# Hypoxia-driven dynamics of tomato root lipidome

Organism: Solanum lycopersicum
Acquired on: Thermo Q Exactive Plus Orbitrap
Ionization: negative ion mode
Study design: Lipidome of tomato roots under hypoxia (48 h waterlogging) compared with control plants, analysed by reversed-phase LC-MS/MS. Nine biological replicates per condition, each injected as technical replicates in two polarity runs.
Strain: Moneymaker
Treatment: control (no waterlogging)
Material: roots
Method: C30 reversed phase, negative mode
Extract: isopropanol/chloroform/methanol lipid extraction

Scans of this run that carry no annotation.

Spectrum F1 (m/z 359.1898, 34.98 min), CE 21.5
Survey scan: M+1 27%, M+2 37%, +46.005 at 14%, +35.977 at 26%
61.9639 / 2191
112.9841 / 5776
137.0179 / 2439
233.1650 / 10000
295.1820 / 4578

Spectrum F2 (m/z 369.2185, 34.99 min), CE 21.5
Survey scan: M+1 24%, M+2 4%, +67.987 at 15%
69.9291 / 4980
112.9845 / 562
232.9865 / 3025
233.1650 / 6230
295.1817 / 10000

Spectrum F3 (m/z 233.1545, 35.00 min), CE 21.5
83.0487 / 219
100.9245 / 135
112.9839 / 717
116.9194 / 138
138.9990 / 2092
144.9514 / 160
157.8839 / 643
158.8846 / 512
158.8941 / 266
159.0656 / 161
159.8928 / 728
165.0186 / 113
176.9413 / 170
188.9418 / 618
200.8651 / 317
200.9394 / 2329
201.8643 / 233
201.9402 / 2461
233.1525 / 10000

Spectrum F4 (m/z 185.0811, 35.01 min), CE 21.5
97.0647 / 417
103.9423 / 452
123.0802 / 688
125.0959 / 1764
140.8988 / 7197
141.0550 / 525
141.0910 / 4260
156.8938 / 10000
168.8152 / 423
185.0808 / 3748

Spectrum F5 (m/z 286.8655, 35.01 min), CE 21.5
69.9638 / 1349
69.9681 / 2305
112.9839 / 1538
160.8880 / 1161
254.8754 / 10000

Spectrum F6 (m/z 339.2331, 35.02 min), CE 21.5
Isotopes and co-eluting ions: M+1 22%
163.1114 / 350
339.2330 / 10000

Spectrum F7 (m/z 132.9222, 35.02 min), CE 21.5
100.9322 / 621
115.9194 / 10000
116.9195 / 455
132.9221 / 1743

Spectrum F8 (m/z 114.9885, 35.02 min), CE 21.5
68.9943 / 10000
71.0122 / 456
97.9300 / 740
99.9244 / 3613
114.9885 / 1124

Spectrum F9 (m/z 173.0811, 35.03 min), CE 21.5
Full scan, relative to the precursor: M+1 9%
59.0123 / 746
78.9529 / 642
99.9243 / 403
101.9889 / 238
111.0802 / 5654
112.9842 / 853
127.1114 / 515
129.0545 / 278
129.0907 / 792
155.8862 / 369
156.8940 / 627
173.0810 / 10000

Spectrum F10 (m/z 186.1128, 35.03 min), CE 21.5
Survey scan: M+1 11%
99.9247 / 303
112.9838 / 239
125.0959 / 5933
142.8971 / 1708
158.8919 / 2871
186.1127 / 10000

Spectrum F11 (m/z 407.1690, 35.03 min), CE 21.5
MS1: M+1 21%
68.9943 / 876
70.9259 / 1494
70.9298 / 562
112.9842 / 10000

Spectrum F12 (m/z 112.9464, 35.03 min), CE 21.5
68.9943 / 10000

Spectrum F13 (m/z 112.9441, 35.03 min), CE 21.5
68.9942 / 10000

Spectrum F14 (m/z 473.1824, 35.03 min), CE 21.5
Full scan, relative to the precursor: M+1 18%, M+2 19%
68.9941 / 700
112.9843 / 10000
466.3129 / 443

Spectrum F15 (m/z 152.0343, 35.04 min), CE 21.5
58.3768 / 303
71.1883 / 959
71.1934 / 715
71.1966 / 541
78.9575 / 370
106.8282 / 327
122.0362 / 345
122.6169 / 376
144.2971 / 322
152.0342 / 10000

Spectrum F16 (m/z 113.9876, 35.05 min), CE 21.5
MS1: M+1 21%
59.0488 / 675
68.9942 / 9888
69.9976 / 10000
113.9877 / 1912

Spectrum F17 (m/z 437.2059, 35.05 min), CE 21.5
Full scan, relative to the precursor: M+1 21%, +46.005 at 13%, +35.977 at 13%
68.9942 / 989
112.9842 / 10000

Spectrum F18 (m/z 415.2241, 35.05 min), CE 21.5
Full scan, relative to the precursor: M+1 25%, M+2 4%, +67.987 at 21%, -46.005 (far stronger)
86.0849 / 4067
112.9843 / 9414
131.8409 / 4844
192.8664 / 4092
212.9097 / 10000
213.9109 / 6455
242.9143 / 5400
348.8576 / 3923

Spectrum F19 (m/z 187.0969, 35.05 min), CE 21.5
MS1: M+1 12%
59.0122 / 225
99.9244 / 560
115.9191 / 247
116.9272 / 311
125.0959 / 5059
126.0992 / 237
129.9351 / 227
142.8969 / 1560
143.8978 / 1891
158.8921 / 2104
159.8927 / 2634
169.0858 / 214
187.0968 / 10000

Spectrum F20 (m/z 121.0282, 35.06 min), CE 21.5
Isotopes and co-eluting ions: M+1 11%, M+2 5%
65.9200 / 198
70.0634 / 1345
70.0677 / 688
94.0281 / 358
121.0281 / 10000

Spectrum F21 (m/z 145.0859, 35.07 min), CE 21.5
83.0487 / 2617
99.0801 / 1284
100.9321 / 3513
101.0593 / 3125
115.9193 / 10000
116.9193 / 945
116.9271 / 500
145.0859 / 2915

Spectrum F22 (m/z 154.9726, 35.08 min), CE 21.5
58.9900 / 1060
60.9856 / 2822
68.9942 / 1543
112.9842 / 10000

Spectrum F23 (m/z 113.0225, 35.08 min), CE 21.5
68.9942 / 10000

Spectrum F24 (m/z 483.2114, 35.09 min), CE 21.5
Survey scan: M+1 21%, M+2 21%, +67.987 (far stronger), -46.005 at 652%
100.9323 / 2109
112.9844 / 5596
115.9191 / 3499
158.9744 / 10000
310.8534 / 1078
315.8705 / 1251
358.8643 / 1293

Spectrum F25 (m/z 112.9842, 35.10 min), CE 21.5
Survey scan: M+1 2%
68.9942 / 10000
112.9842 / 989

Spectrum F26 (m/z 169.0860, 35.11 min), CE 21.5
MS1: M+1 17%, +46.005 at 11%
71.0487 / 1470
83.0486 / 425
97.0642 / 753
125.0596 / 709
125.0959 / 10000
169.0860 / 5200

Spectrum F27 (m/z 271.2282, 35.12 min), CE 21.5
68.9942 / 448
112.9842 / 10000
271.2278 / 7280

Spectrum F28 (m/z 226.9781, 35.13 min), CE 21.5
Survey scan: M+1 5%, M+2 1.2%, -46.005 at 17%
68.9943 / 763
69.0513 / 581
112.9842 / 10000

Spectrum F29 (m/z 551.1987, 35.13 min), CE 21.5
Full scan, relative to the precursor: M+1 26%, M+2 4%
68.9942 / 1000
112.9842 / 10000

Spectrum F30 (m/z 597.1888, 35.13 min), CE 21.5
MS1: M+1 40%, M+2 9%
100.9320 / 1625
112.9842 / 1567
115.9193 / 4158
158.9745 / 10000

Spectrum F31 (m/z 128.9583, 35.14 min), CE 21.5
58.9797 / 2311
59.9120 / 2561
85.0280 / 10000
101.0228 / 2429
117.0016 / 1997
122.9376 / 2595

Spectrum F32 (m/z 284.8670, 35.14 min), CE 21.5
112.9842 / 1426
158.8894 / 1251
252.8771 / 10000

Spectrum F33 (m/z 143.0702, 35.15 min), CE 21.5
51.9424 / 7464
96.0332 / 6432
113.9250 / 10000

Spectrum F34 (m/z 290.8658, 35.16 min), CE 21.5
164.8881 / 765
258.8758 / 10000
290.8656 / 429

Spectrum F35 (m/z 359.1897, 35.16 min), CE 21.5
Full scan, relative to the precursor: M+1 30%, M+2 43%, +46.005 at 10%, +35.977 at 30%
102.9513 / 3000
112.9839 / 6865
119.0858 / 2698
183.0888 / 2666
196.1099 / 2769
227.7725 / 2568
233.1651 / 10000
295.1820 / 3679
359.1856 / 3743

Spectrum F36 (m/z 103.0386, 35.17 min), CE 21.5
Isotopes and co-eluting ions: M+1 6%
57.0331 / 10000
59.0125 / 515
59.0487 / 2019
60.0003 / 410
103.0387 / 2042

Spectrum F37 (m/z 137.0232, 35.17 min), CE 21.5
54.9455 / 844
93.0330 / 10000
93.0441 / 2400
108.0194 / 1388
137.0233 / 9093

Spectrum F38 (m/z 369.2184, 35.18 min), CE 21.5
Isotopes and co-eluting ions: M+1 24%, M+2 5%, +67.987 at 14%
69.9282 / 4644
69.9348 / 637
98.1284 / 441
112.9842 / 598
129.1575 / 479
173.9904 / 500
232.9862 / 3054
233.1422 / 643
233.1656 / 7988
281.2337 / 518
295.1816 / 10000
326.0953 / 501
352.4130 / 549

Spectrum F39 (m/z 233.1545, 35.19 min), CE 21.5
52.9992 / 112
100.9247 / 123
112.9841 / 706
116.9194 / 162
137.0021 / 114
138.9987 / 2086
157.8840 / 557
158.8829 / 284
158.8922 / 587
158.9311 / 180
159.0649 / 271
159.8926 / 767
176.9415 / 165
188.9419 / 695
200.8650 / 325
200.9394 / 2028
201.8641 / 319
201.9401 / 2620
233.1526 / 10000

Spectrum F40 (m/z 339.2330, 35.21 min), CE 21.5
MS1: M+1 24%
163.1115 / 375
339.2330 / 10000

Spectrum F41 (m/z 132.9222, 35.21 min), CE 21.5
100.9319 / 993
115.9194 / 10000
116.9193 / 455
132.9225 / 1757

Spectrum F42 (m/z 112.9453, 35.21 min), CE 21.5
68.9942 / 10000

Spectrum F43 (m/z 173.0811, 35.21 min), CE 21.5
59.0122 / 800
71.0124 / 283
76.9572 / 313
78.9529 / 427
78.9723 / 266
99.9240 / 278
111.0801 / 5830
112.0838 / 288
112.9844 / 1379
116.9268 / 279
127.1116 / 579
129.0546 / 584
129.0909 / 366
155.0699 / 346
155.8852 / 308
156.8943 / 367
157.8419 / 317
173.0811 / 10000

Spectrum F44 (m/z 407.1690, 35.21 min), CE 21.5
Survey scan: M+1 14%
68.9943 / 695
112.9842 / 10000

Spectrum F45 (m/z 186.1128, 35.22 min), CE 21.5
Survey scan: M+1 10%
70.8871 / 713
70.8912 / 451
112.9838 / 460
125.0959 / 5972
142.0953 / 267
142.8967 / 1195
158.8921 / 2321
169.0859 / 280
186.1127 / 10000

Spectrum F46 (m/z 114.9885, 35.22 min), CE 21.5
68.9942 / 10000
71.0123 / 938
97.9301 / 619
99.9243 / 3896
114.9884 / 1364

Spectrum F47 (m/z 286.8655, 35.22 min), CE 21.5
112.9842 / 2126
160.8876 / 921
254.8753 / 10000

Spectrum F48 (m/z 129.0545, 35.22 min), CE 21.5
61.9870 / 3826
71.0839 / 10000
85.0280 / 8672
101.0232 / 3518
129.0547 / 2445

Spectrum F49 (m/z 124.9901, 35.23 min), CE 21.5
66.9852 / 1008
96.9585 / 10000
124.9900 / 7427

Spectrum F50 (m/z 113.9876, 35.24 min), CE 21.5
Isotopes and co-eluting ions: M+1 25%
59.0486 / 545
68.9942 / 10000
69.9976 / 9121
113.9876 / 1993

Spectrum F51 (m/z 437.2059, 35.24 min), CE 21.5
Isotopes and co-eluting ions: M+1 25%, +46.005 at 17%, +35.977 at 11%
68.9942 / 832
112.9842 / 10000

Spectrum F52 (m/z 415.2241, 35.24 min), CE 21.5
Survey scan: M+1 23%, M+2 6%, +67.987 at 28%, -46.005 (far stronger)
65.0125 / 5044
89.8777 / 5591
128.8545 / 5127
200.8510 / 5591
212.9091 / 10000
213.9129 / 8022
226.1481 / 4568
241.9130 / 5527
242.9130 / 6582
298.8488 / 7490
333.8349 / 5420

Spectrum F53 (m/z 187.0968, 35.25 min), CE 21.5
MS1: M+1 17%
59.0122 / 284
99.9243 / 561
115.9192 / 375
116.9272 / 221
125.0959 / 5024
126.0991 / 303
142.8971 / 1531
142.9425 / 234
143.8979 / 1842
158.8918 / 2084
159.8927 / 2949
169.0859 / 212
187.0968 / 10000

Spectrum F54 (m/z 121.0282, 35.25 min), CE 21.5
60.9790 / 195
94.0282 / 510
116.0175 / 190
121.0282 / 10000

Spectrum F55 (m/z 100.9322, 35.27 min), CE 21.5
61.0146 / 263
100.9322 / 10000

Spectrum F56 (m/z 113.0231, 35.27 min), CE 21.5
68.9943 / 10000

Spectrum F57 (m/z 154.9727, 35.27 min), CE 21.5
58.9900 / 1181
60.9856 / 2712
68.9942 / 1798
112.9842 / 10000

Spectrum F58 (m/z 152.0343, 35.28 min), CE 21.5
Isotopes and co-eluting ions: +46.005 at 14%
108.0443 / 526
135.9681 / 226
152.0342 / 10000

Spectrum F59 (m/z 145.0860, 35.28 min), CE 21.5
83.0487 / 3181
99.0801 / 1410
100.9322 / 3306
101.0594 / 4326
115.9194 / 10000
116.9195 / 894
116.9272 / 596
145.0858 / 2296

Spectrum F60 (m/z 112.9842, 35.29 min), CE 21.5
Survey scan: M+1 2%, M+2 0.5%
68.9942 / 10000
112.9842 / 947

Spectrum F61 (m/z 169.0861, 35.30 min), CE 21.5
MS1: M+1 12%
71.0487 / 834
97.0644 / 678
125.0596 / 798
125.0958 / 10000
169.0860 / 4114

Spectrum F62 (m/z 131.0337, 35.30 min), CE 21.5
54.9198 / 1549
66.0716 / 1220
85.0643 / 3793
87.0436 / 10000
113.9247 / 3127
131.0336 / 5352

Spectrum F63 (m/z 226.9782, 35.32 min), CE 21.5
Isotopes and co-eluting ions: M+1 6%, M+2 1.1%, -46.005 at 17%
68.9942 / 811
69.0504 / 648
112.9842 / 10000
